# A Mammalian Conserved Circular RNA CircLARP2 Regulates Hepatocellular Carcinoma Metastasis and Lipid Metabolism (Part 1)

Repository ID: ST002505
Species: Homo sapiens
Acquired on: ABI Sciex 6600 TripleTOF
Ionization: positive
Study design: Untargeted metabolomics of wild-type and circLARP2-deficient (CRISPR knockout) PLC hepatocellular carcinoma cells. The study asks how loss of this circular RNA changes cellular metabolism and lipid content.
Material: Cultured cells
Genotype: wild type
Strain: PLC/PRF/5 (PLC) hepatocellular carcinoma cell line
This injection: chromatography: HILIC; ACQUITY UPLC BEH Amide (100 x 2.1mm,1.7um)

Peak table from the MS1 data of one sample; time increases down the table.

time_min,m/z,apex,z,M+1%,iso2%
11.47,314.2764,2.9e6,-,-,-
11.48,575.4294,2.1e7,1,36,-
11.48,266.2836,1.3e7,1,23,-
11.48,1461.1042,9.0e6,1,62,-
11.48,1484.1049,5.4e6,1,100,67
11.48,803.6623,4.0e6,-,-,-
11.48,767.5754,3.5e6,-,-,-
11.48,1499.1510,3.4e6,-,-,-
11.48,1489.1353,1.9e6,-,-,-
11.49,1510.1267,3.5e6,1,61,-
11.49,311.2571,2.9e6,-,-,-
11.49,1106.7540,2.7e6,-,-,-
11.49,251.1999,2.0e6,-,-,-
11.50,799.6381,2.2e7,-,-,-
11.50,462.2969,1.8e7,1,29,-
11.50,617.5486,1.4e7,1,44,16
11.50,782.5664,9.3e6,1,56,-
11.50,308.2939,7.5e6,1,29,-
11.50,484.2814,5.1e6,-,-,-
11.50,292.2990,4.0e6,-,-,-
11.50,1530.1230,3.7e6,1,89,-
11.50,641.5485,3.2e6,-,-,-
11.50,1522.1283,2.7e6,-,-,-
11.50,597.4116,2.5e6,-,-,-
11.50,365.1950,2.4e6,-,-,-
11.50,466.3289,1.9e6,-,-,-
11.50,809.5861,1.8e6,-,-,-
11.51,890.6605,2.4e7,1,56,23
11.51,834.6355,2.3e7,1,51,-
11.51,390.2756,2.0e7,-,-,-
11.51,1480.1071,1.9e7,1,121,49
11.51,392.2915,1.8e7,1,21,-
11.51,751.5479,1.3e7,-,-,-
11.51,637.5538,1.1e7,1,48,-
11.51,790.5709,9.7e6,1,59,-
11.51,774.5414,9.7e6,1,32,-
11.51,361.2726,8.8e6,1,36,-
11.51,914.6615,6.4e6,1,51,-
11.51,1504.1030,6.0e6,1,105,81
11.51,294.3147,4.6e6,-,-,-
11.51,684.5303,4.1e6,-,-,-
11.51,1500.1604,3.7e6,-,-,-
11.51,741.5609,3.4e6,-,-,-
11.51,825.6428,3.3e6,-,-,-
11.51,804.6652,1.8e6,-,-,-
11.54,387.2883,3.2e6,-,-,-
11.56,750.5379,1.0e7,-,-,-
11.56,852.6432,5.9e6,1,52,-
11.56,1454.9048,4.1e6,-,-,-
11.56,1464.1313,3.9e6,1,92,72
11.56,800.5528,3.1e6,1,62,-
11.56,537.5233,1.9e6,-,-,-
11.57,1490.1495,1.4e7,1,91,48
11.57,1512.1313,2.4e6,-,-,-
11.57,1533.1948,2.1e6,-,-,-
11.59,1534.2139,9.1e6,1,63,-
11.59,1540.1665,7.3e6,1,65,58
11.59,564.5411,3.7e6,-,-,-
11.59,1566.1807,3.5e6,1,96,-
11.59,1524.1925,3.1e6,-,-,-
11.60,784.5805,1.5e7,-,-,-
11.60,1516.1652,1.2e7,1,104,55
11.60,1560.2261,6.5e6,1,84,54
11.60,944.6993,5.6e6,1,64,-
11.60,1520.1938,4.8e6,1,87,-
11.60,1455.9085,3.8e6,-,-,-
11.60,926.6901,3.1e6,-,-,-
11.60,1558.2008,2.8e6,1,111,-
11.60,1539.1490,2.2e6,-,-,-
11.61,1550.2097,1.7e7,1,94,50
11.61,807.6344,1.2e7,-,-,-
11.61,690.5657,1.1e7,1,46,-
11.61,918.6852,6.7e6,1,35,-
11.61,1585.2285,5.9e6,1,64,-
11.61,602.5856,3.9e6,-,-,-
11.61,706.5599,3.1e6,-,-,-
11.62,659.5958,8.5e6,1,53,-
11.62,662.5339,7.0e6,1,37,-
11.62,716.5832,7.0e6,1,36,-
11.62,781.6199,5.0e6,-,-,-
11.62,645.5087,4.0e6,-,-,-
11.63,1573.2573,9.7e6,1,86,48
11.63,1493.1650,3.5e6,-,-,-
11.66,849.6526,7.7e6,-,-,-
11.66,688.5476,7.0e6,1,52,-
11.66,916.6785,5.8e6,-,-,-
11.66,1587.2387,3.4e6,-,-,-
11.66,671.5232,3.2e6,-,-,-
11.68,1546.2132,1.3e7,1,87,-
11.68,1598.2074,6.0e6,1,90,-
11.69,1572.2192,4.5e6,-,-,-
11.69,1600.7152,3.9e6,-,-,-
11.69,549.4851,3.7e6,-,-,-
11.71,217.9324,3.0e6,-,-,-
11.72,1628.2548,1.3e7,1,90,57
11.72,1606.2507,7.0e6,-,-,-
11.72,970.7181,5.8e6,-,-,-
11.72,845.6091,3.8e6,-,-,-
11.72,1523.2120,3.5e6,-,-,-
11.72,628.5999,3.5e6,-,-,-
11.73,1599.2836,1.3e7,1,111,70
11.73,846.5993,3.4e6,-,-,-
11.73,311.2569,3.2e6,-,-,-
11.73,1601.7201,2.9e6,-,-,-
11.73,817.6787,2.3e6,-,-,-
11.73,217.9288,2.2e6,-,-,-
11.74,524.5393,7.0e6,1,36,-
11.74,820.5833,5.4e6,1,48,-
11.74,1626.2963,4.2e6,-,-,-
11.74,655.5633,4.2e6,-,-,-
11.74,1584.2032,3.8e6,-,-,-
11.76,796.5825,1.2e7,1,64,-
11.76,736.6091,9.9e6,-,-,-
11.76,575.5020,4.4e6,-,-,-
11.76,690.5418,3.8e6,-,-,-
11.78,1558.1777,6.1e6,1,103,63
11.78,1573.2632,6.0e6,-,-,-
11.80,838.6275,1.7e7,1,59,-
11.80,826.5706,9.5e6,1,44,-
11.80,740.5573,8.6e6,1,37,-
11.80,792.5514,7.9e6,1,62,-
11.80,737.6119,2.3e6,-,-,-
11.80,634.5822,2.2e6,-,-,-
11.80,878.5860,1.8e6,-,-,-
11.82,833.6492,2.6e7,-,-,-
11.82,807.6343,1.7e7,1,57,-
11.82,835.6555,4.2e6,-,-,-
11.82,660.5988,1.9e6,-,-,-
11.82,603.5326,1.8e6,-,-,-
11.82,1504.1645,1.6e6,1,115,-
11.84,844.6060,7.4e6,-,-,-
11.84,766.5719,7.4e6,1,52,-
11.84,616.6016,4.0e6,1,44,-
11.84,891.6653,3.9e6,-,-,-
11.84,681.5789,2.7e6,-,-,-
11.84,849.6183,1.9e6,-,-,-
11.84,1592.1929,1.8e6,-,-,-
11.84,438.4663,1.6e6,-,-,-
11.85,784.6189,2.6e7,-,-,-
11.85,804.5889,2.4e7,1,51,19
11.85,822.5969,1.2e7,1,46,-
11.85,1120.7696,9.0e6,1,69,34
11.85,792.5878,7.5e6,-,-,-
11.85,820.6190,6.6e6,1,51,-
11.85,738.5386,4.5e6,-,-,-
11.85,1102.7586,3.4e6,1,58,-
11.85,809.6385,2.1e6,-,-,-
11.85,682.5843,2.0e6,-,-,-
11.85,1530.1755,1.7e6,-,-,-
11.86,724.5238,1.8e6,-,-,-
11.87,782.6019,1.7e7,1,46,-
11.87,834.6521,1.3e7,-,-,-
11.87,522.5963,7.2e6,1,39,-
11.87,1142.7533,6.8e6,1,73,30
11.87,1152.7951,4.1e6,1,62,28
11.87,992.7002,1.9e6,1,91,-
11.89,758.5671,1.6e7,1,51,-
11.89,872.6511,8.2e6,1,62,-
11.89,615.4949,5.4e6,-,-,-
11.89,852.5860,5.0e6,1,53,22
11.89,793.5909,3.8e6,-,-,-
11.89,1174.7774,2.8e6,1,68,-
11.89,666.6374,2.5e6,1,40,-
11.89,739.5431,1.6e6,-,-,-
11.90,617.5490,3.8e6,1,48,-
11.90,604.5054,2.9e6,-,-,-
11.90,837.6541,2.7e6,-,-,-
11.91,264.2680,2.0e7,1,24,-
11.91,530.5286,9.7e6,1,42,8
11.91,868.6177,9.0e6,1,54,-
11.91,800.5552,4.1e6,-,-,-
11.91,282.2785,3.6e6,-,-,-
11.91,1181.0348,2.2e6,1,58,-
11.91,1376.1395,1.8e6,1,88,-
11.91,1116.7362,1.8e6,-,-,-
11.93,720.5518,1.7e7,1,50,13
11.93,1154.0745,7.8e6,1,71,33
11.93,798.5964,3.4e6,1,55,-
11.93,750.5384,3.2e6,-,-,-
11.93,808.5806,3.2e6,1,49,-
11.93,279.2311,1.7e6,-,-,-
11.94,579.5335,8.9e6,1,49,-
11.94,768.5859,6.2e6,-,-,-
11.94,742.5339,2.7e6,1,46,-
11.95,862.6281,1.5e7,1,49,-
11.95,550.5454,1.2e7,1,12,-
11.95,818.5949,9.0e6,1,45,-
11.95,782.5646,6.5e6,1,50,-
11.95,641.5102,4.9e6,1,30,-
11.95,690.5394,4.8e6,1,43,24
11.95,616.4980,2.9e6,-,-,-
11.95,337.2730,2.5e6,-,-,-
11.95,1630.9757,2.1e6,1,96,-
11.96,823.6392,1.9e7,-,-,-
11.96,836.6515,7.6e6,-,-,-
11.96,801.6150,4.7e6,-,-,-
11.96,794.5651,4.2e6,1,49,-
11.96,790.5310,3.9e6,1,35,-
11.96,636.5547,3.2e6,-,-,-
11.96,637.5551,2.8e6,1,46,-
11.96,274.2733,2.0e6,-,-,-
11.96,1593.1986,1.6e6,-,-,-
11.97,613.5535,3.1e6,1,64,-
11.97,1524.1327,2.6e6,1,59,-
11.97,852.6461,2.4e6,-,-,-
11.97,1556.1586,2.4e6,-,-,-
11.97,1582.1735,1.9e6,1,99,-
11.97,1466.1156,1.7e6,-,-,-
11.98,1560.1915,4.1e6,1,119,57
11.98,601.5178,2.8e6,1,51,-
11.98,664.4557,2.4e6,-,-,-
11.99,520.5077,2.1e6,-,-,-
12.00,1359.8471,2.7e7,1,74,34
12.00,1514.1102,1.2e7,1,92,41
12.00,810.6357,1.1e7,-,-,-
12.00,719.5756,4.8e6,-,-,-
12.00,837.6875,4.7e6,-,-,-
12.00,640.6224,4.5e6,-,-,-
12.00,784.5217,4.3e6,1,48,-
12.00,826.6255,3.0e6,-,-,-
12.00,847.6851,2.8e6,-,-,-
12.00,1540.1288,2.7e6,1,83,-
12.00,310.3095,2.6e6,-,-,-
12.00,341.3042,2.6e6,-,-,-
12.00,706.5364,2.3e6,1,52,-
12.00,1543.1757,2.2e6,1,104,66
12.00,819.6538,1.8e6,-,-,-
12.02,764.6371,1.1e7,1,51,21
12.02,782.6476,8.2e6,1,60,14
12.02,1534.1737,5.5e6,1,92,59
12.02,1526.1442,2.5e6,1,45,-
12.02,1494.9355,2.2e6,1,93,64
12.02,773.6527,2.0e6,-,-,-
12.03,1518.1444,2.4e7,1,91,47
12.03,1462.1178,1.2e7,1,85,43
12.03,784.5824,1.0e7,-,-,-
12.03,308.2940,8.1e6,1,18,-
12.03,575.5371,6.0e6,1,36,-
12.03,602.5858,5.7e6,1,49,-
12.03,1500.1329,5.3e6,1,98,53
12.03,630.6172,5.1e6,-,-,-
12.03,1319.8536,4.7e6,1,69,-
12.03,681.5805,3.5e6,1,51,-
12.03,827.6320,2.9e6,-,-,-
12.03,1506.1497,2.8e6,1,65,-
12.03,1586.2103,2.7e6,1,112,-
12.03,1354.8920,2.5e6,1,86,-
12.03,1533.2098,2.0e6,-,-,-
12.03,1117.7775,2.0e6,-,-,-
12.03,853.6483,1.7e6,-,-,-
12.03,1563.2057,1.7e6,-,-,-
12.05,838.6870,2.6e6,-,-,-
12.05,1568.1628,2.2e6,1,126,72
12.06,805.6379,7.5e6,-,-,-
12.06,1548.1930,3.7e6,1,110,75
12.06,1134.7847,3.7e6,1,103,-
12.06,1542.1491,3.0e6,-,-,-
12.06,1594.2094,2.4e6,1,88,46
12.07,796.5822,1.4e7,1,65,-
12.07,874.6660,1.2e7,1,50,-
12.07,822.5978,1.1e7,1,57,-
12.07,738.6226,1.1e7,1,43,13
12.07,756.6330,7.5e6,1,49,-
12.07,890.6614,6.9e6,1,59,-
12.07,576.5696,5.4e6,1,40,-
12.07,785.5855,5.4e6,-,-,-
12.07,600.5704,5.3e6,1,37,-
12.07,655.5645,3.8e6,1,44,-
12.07,779.6207,3.4e6,-,-,-
12.07,688.5500,2.8e6,1,54,-
12.07,1116.7747,2.7e6,-,-,-
12.07,592.5646,2.5e6,1,41,-
12.07,643.5649,2.4e6,1,49,-
12.07,1488.1347,2.1e6,1,131,-
12.07,790.5636,1.7e6,-,-,-
12.08,574.5546,8.9e6,1,42,-
12.08,1450.9114,5.9e6,1,82,32
12.08,338.3409,2.0e6,-,-,-
12.08,262.2523,1.9e6,-,-,-
12.08,878.6606,1.7e6,-,-,-
12.10,537.5227,4.1e6,1,23,-
12.10,366.1384,2.2e6,-,-,-
12.10,819.2857,2.2e6,-,-,-
12.10,1513.9834,2.1e6,1,94,58
12.10,690.5675,1.7e6,-,-,-
12.10,393.3716,1.6e6,-,-,-
12.10,866.6613,2.2e7,1,64,21
12.10,1490.9045,1.6e7,1,81,39
12.10,1311.8489,9.0e6,1,70,31
12.10,1333.8310,7.3e6,1,110,38
12.10,1485.9470,6.5e6,1,89,49
12.10,313.2729,5.2e6,1,23,-
12.10,739.5697,5.0e6,1,50,-
12.10,870.6331,4.5e6,-,-,-
12.10,703.5738,2.7e6,-,-,-
12.10,1630.9751,1.8e6,-,-,-
12.12,958.7166,6.9e6,1,67,23
12.12,616.6015,4.1e6,1,42,-
12.12,940.7063,3.8e6,1,59,-
12.12,980.6988,3.5e6,1,68,25
12.13,790.6554,8.8e6,1,80,-
12.13,628.6012,5.3e6,1,49,-
12.13,832.6544,1.7e6,1,66,-
12.14,1631.9803,1.6e6,-,-,-
12.16,808.6644,8.5e6,1,54,12
12.16,818.6409,4.9e6,1,60,-
12.16,1257.7834,2.5e6,1,59,-
12.17,632.6325,8.5e6,1,57,14
12.17,1287.8254,7.9e6,1,83,28
12.17,769.5897,7.4e6,-,-,-
12.17,794.6856,6.5e6,1,42,-
12.17,831.6514,6.0e6,-,-,-
12.17,647.4997,4.8e6,1,42,-
12.17,642.5438,4.1e6,1,46,-
12.17,625.5176,4.1e6,-,-,-
12.17,1247.8330,3.6e6,1,100,52
12.17,990.7429,3.0e6,1,66,-
12.17,666.6381,2.9e6,1,50,-
12.17,1012.7251,2.3e6,-,-,-
12.18,1265.8439,2.1e7,1,66,25
12.20,385.2728,9.1e6,1,31,-
12.20,782.6493,4.9e6,1,43,-
12.20,764.6377,4.2e6,-,-,-
12.20,1571.2756,4.0e6,1,120,46
12.20,837.6190,3.5e6,-,-,-
12.20,1518.2142,2.9e6,1,123,-
12.20,1570.2432,2.5e6,-,-,-
12.20,602.5852,2.4e6,1,55,-
12.21,831.6931,2.3e7,1,46,14
12.21,768.5862,1.6e7,-,-,-
12.21,742.5727,1.2e7,1,44,-
12.21,892.6769,6.1e6,1,67,22
12.21,626.5205,2.5e6,-,-,-
12.21,871.6357,2.5e6,-,-,-
12.21,862.5872,1.7e6,-,-,-
12.21,1601.2630,1.7e6,1,120,72
12.21,1577.2486,1.6e6,-,-,-
12.22,820.6169,1.0e7,-,-,-
12.22,805.6781,3.1e6,1,51,-
12.22,803.6707,2.1e6,-,-,-
12.22,657.5804,2.1e6,1,46,-
12.22,856.5726,2.0e6,-,-,-
12.22,668.5597,1.8e6,-,-,-
12.23,1544.2338,1.2e7,1,85,60
12.23,824.6110,1.2e7,1,55,-
12.23,810.5725,8.3e6,1,49,-
12.23,850.6278,6.2e6,1,43,15
12.23,852.6733,5.3e6,1,75,-
12.23,734.5663,4.8e6,1,60,-
12.23,844.6141,3.2e6,-,-,-
12.23,603.4949,2.8e6,1,44,-
12.23,735.5286,2.6e6,1,56,-
12.23,1566.2099,1.9e6,1,121,85
12.25,1176.8151,1.4e7,1,43,18
12.25,830.6038,3.1e6,-,-,-
12.25,1574.2433,3.0e6,1,93,55
12.25,1192.8388,2.7e6,-,-,-
12.25,1600.2534,1.8e6,-,-,-
12.26,1199.8010,1.0e7,-,-,-
12.26,826.5700,2.7e6,-,-,-
12.28,1220.8703,2.5e6,1,112,-
12.28,1159.8097,1.8e6,-,-,-
12.29,1175.8119,2.0e7,-,-,-
12.29,663.5708,2.1e6,-,-,-
12.30,804.5880,2.5e7,1,55,-
12.30,780.5885,1.4e7,1,50,-
12.30,814.6852,9.1e6,1,34,-
12.30,1520.2343,6.2e6,1,94,66
12.30,1547.2527,3.8e6,-,-,-
12.30,1200.8021,3.4e6,-,-,-
12.30,1213.7663,2.4e6,-,-,-
12.30,845.6173,1.6e6,-,-,-
12.31,825.6853,1.5e7,1,55,16
12.31,626.5859,6.1e6,1,46,-
12.31,629.5111,5.0e6,1,40,-
12.31,776.5579,3.8e6,-,-,-
12.31,1496.2330,2.5e6,1,72,38
12.31,1054.7060,2.4e6,1,70,-
12.31,811.6012,2.3e6,-,-,-
12.31,1131.7845,2.3e6,1,80,-
12.31,827.5723,2.1e6,-,-,-
12.31,644.5952,1.9e6,1,41,-
12.31,711.5274,1.7e6,-,-,-
12.31,624.5546,1.6e6,-,-,-
12.33,565.5656,2.4e7,1,38,8
12.33,568.5650,9.7e6,1,35,-
12.33,666.5793,3.3e6,1,45,-
12.33,310.3097,2.6e6,-,-,-
12.33,587.5473,2.4e6,1,49,-
12.33,550.5547,2.3e6,1,57,-
12.33,609.5230,2.2e6,-,-,-
12.33,610.6230,2.1e6,1,43,-
12.33,590.5474,2.0e6,-,-,-
12.33,666.6856,1.6e6,-,-,-
12.33,1171.7784,2.2e7,1,56,22
12.33,1149.7967,7.3e6,1,68,-
12.33,974.7417,2.7e6,1,58,-
12.35,282.2785,4.1e6,-,-,-
12.35,613.5549,2.5e6,1,36,-
12.35,777.5584,2.0e6,-,-,-
